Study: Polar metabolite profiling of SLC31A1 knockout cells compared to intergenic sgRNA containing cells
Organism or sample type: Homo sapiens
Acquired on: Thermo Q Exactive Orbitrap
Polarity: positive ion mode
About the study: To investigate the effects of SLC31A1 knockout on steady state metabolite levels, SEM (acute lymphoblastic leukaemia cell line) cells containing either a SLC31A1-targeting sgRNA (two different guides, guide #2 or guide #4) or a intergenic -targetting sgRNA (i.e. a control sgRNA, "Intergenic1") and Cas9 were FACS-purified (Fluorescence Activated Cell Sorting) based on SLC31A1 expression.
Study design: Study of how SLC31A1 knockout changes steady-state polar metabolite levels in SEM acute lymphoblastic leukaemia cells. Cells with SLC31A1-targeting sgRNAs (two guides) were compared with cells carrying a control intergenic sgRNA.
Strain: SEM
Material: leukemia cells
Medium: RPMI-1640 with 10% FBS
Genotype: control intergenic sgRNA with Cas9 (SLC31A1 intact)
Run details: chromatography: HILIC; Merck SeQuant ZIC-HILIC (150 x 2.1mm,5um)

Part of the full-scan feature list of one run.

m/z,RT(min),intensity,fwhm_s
229.118,11.67,1.4e6,36
346.076,11.67,6.0e5,62
364.087,11.67,5.8e5,74
213.087,11.67,4.5e5,34
241.045,11.67,3.1e5,12
227.066,11.67,3.1e5,12
361.087,11.67,3.0e5,15
209.056,11.67,3.0e5,13
309.092,11.67,2.9e5,19
393.112,11.67,2.5e5,23
135.102,11.67,2.2e5,410
337.087,11.69,6.0e5,14
376.087,11.69,5.7e5,111
253.045,11.69,2.2e5,15
359.069,11.70,3.0e5,10
329.048,11.70,2.6e5,32
289.066,11.72,4.3e5,14
158.154,11.72,2.4e5,531
234.077,11.74,4.7e5,13
180.078,11.74,2.5e5,43
336.092,11.76,1.6e6,15
115.039,11.76,4.1e5,38
329.005,11.76,3.4e5,479
245.027,11.78,9.7e5,9
117.055,11.78,2.3e5,44
384.113,11.80,4.1e5,77
274.067,11.80,3.6e5,12
319.077,11.80,2.9e5,23
446.092,11.80,2.2e5,101
243.061,11.82,6.8e5,12
382.097,11.82,4.9e5,63
380.081,11.82,2.3e5,73
279.083,11.82,2.2e5,25
252.071,11.84,1.8e6,13
310.076,11.84,1.7e6,13
218.066,11.84,8.8e5,14
214.071,11.84,6.5e5,13
247.045,11.84,4.2e5,22
187.035,11.84,4.1e5,8
362.071,11.84,3.5e5,37
